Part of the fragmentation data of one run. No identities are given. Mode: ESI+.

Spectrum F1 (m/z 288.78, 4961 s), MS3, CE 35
178.772:875 271.026:999

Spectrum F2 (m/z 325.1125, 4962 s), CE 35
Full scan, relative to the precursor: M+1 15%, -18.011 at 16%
162.913:186 211.103:28 216.911:32 223.064:38 239.278:29 240.739:32 247.090:70 252.824:66 258.809:133 262.117:28 268.129:577 269.260:716 271.089:394 289.040:999 307.055:434

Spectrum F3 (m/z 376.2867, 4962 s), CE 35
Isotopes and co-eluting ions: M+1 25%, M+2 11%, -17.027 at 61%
134.973:21 154.810:35 172.944:74 175.028:49 179.158:34 200.170:87 216.073:35 274.099:57 277.875:25 280.266:23 286.021:40 294.871:136 300.812:21 327.284:324 330.108:112 340.024:25 341.351:999 355.229:37 358.213:506 359.340:471 362.794:155

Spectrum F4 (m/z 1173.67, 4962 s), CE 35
314.055:585 694.110:270 799.981:586 864.841:999 930.248:680 958.509:922 1154.130:215 1155.728:335

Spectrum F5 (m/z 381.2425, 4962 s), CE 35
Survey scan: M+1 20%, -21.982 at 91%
219.085:24 253.276:22 290.867:81 307.375:20 345.258:21 363.314:999 364.260:53

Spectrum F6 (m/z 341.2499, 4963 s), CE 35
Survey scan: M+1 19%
249.059:33 307.228:79 325.231:999

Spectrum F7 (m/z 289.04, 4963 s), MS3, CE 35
94.720:121 102.910:225 173.202:155 223.093:999 233.111:258 253.010:142

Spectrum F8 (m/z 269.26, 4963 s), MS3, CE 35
185.073:59 212.108:174 213.182:999 253.223:40

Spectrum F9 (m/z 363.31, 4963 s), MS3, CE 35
213.196:549 344.985:999

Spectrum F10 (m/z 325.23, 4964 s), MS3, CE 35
130.989:28 145.035:29 147.202:30 149.088:23 151.280:28 155.008:42 156.875:42 159.045:22 171.040:56 173.218:21 177.264:40 185.053:119 197.120:24 205.021:50 227.145:22 243.156:23 247.256:264 249.325:69 253.020:34 255.092:71 264.975:51 289.396:88 297.455:50 307.365:999

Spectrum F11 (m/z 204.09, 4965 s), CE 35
95.937:175 97.003:28 109.919:24 113.958:710 122.038:22 125.909:202 137.884:268 143.930:145 144.950:30 149.920:145 156.013:170 162.061:31 167.987:999 186.029:353

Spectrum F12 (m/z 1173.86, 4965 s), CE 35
756.037:256 910.526:999 960.532:215 961.544:487 1001.756:200 1148.451:603 1155.901:467 1156.503:637

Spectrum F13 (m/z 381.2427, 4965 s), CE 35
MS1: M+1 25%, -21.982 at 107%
323.139:24 345.309:32 362.778:124 363.378:999

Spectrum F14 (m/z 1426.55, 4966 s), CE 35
626.372:223 702.660:999 790.578:321 1292.376:782 1394.571:230 1408.816:870

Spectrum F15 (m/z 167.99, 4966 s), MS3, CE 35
68.817:29 71.066:72 84.788:29 95.874:76 97.140:32 109.973:999 126.092:480 126.853:23 138.018:293 140.183:36 150.042:964

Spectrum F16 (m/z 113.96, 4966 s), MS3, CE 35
95.922:999

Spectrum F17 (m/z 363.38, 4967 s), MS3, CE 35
121.041:460 189.230:999 201.089:455 285.267:923 308.617:874 321.319:783 345.201:768

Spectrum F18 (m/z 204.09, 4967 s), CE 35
67.974:26 95.928:123 114.006:555 125.962:166 127.020:34 138.022:282 143.985:167 149.928:75 155.976:210 161.941:31 168.017:999 185.974:309

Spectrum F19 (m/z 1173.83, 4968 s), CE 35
327.996:238 1002.225:995 1151.641:999

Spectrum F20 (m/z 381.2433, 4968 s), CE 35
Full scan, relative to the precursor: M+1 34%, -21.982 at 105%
291.219:27 323.164:25 363.254:999

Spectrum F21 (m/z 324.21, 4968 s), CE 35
212.004:26 268.122:999

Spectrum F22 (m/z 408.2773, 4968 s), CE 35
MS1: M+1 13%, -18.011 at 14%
120.938:55 141.880:126 149.191:79 173.080:146 186.915:114 223.168:45 227.065:117 241.189:63 243.227:147 251.031:124 261.195:162 265.186:197 281.228:135 293.307:173 294.196:36 296.064:55 297.027:121 301.266:166 317.699:197 318.320:144 337.177:308 339.417:44 340.306:195 341.322:426 342.109:84 343.264:56 352.395:63 354.919:172 362.080:163 363.006:108 373.223:245 390.335:999 391.274:271 393.198:34 394.170:87 404.214:103

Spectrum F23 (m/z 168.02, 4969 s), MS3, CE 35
81.988:67 98.901:29 109.088:56 109.961:999 123.986:101 126.033:914 127.061:189 137.890:291 150.002:879

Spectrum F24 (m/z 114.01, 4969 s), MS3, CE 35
95.935:999

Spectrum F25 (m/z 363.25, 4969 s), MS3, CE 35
114.982:39 185.201:102 192.917:45 266.148:140 275.119:175 305.528:49 319.253:89 345.370:999

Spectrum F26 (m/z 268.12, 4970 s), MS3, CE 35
212.149:999 252.142:47

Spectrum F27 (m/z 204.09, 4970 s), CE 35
95.957:140 97.026:35 113.955:668 125.981:202 126.896:32 137.939:286 144.004:147 145.043:30 149.930:107 156.054:227 162.018:37 167.909:999 186.049:329

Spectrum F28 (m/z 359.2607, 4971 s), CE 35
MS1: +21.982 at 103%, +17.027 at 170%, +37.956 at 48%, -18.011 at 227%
193.080:27 237.222:22 241.241:27 247.280:39 251.200:226 265.178:66 267.168:21 318.079:23 323.324:59 341.278:999 342.312:35

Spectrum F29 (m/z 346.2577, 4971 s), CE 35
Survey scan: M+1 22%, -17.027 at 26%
108.996:92 119.159:52 121.133:51 127.080:65 140.896:71 142.928:32 155.008:90 164.939:37 172.921:38 176.790:54 178.787:60 185.018:162 191.213:107 192.975:89 196.892:30 207.109:148 215.069:76 235.159:189 237.282:107 239.303:85 267.182:23 275.266:283 279.000:105 284.730:21 300.907:48 302.222:22 310.271:181 311.152:190 318.202:136 328.102:999 329.084:373

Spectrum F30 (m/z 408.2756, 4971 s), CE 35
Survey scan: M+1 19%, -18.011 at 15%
131.098:60 134.930:63 140.942:57 142.940:106 167.105:72 191.015:87 200.900:114 209.053:44 227.212:120 233.102:117 239.182:40 242.828:79 249.158:59 253.132:85 260.126:110 265.004:320 269.223:55 271.298:46 273.111:74 281.218:62 287.248:59 299.216:51 304.957:61 309.244:94 323.242:371 327.152:257 337.396:176 338.224:49 342.117:90 359.036:132 367.339:83 370.130:103 372.165:41 372.975:211 390.392:999 391.357:181

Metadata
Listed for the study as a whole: food metagenome, blank sample
Instrument: LTQ-FT (Thermo Fisher Scientific)
Sample: food: Honey; organism: food metagenome
Dataset: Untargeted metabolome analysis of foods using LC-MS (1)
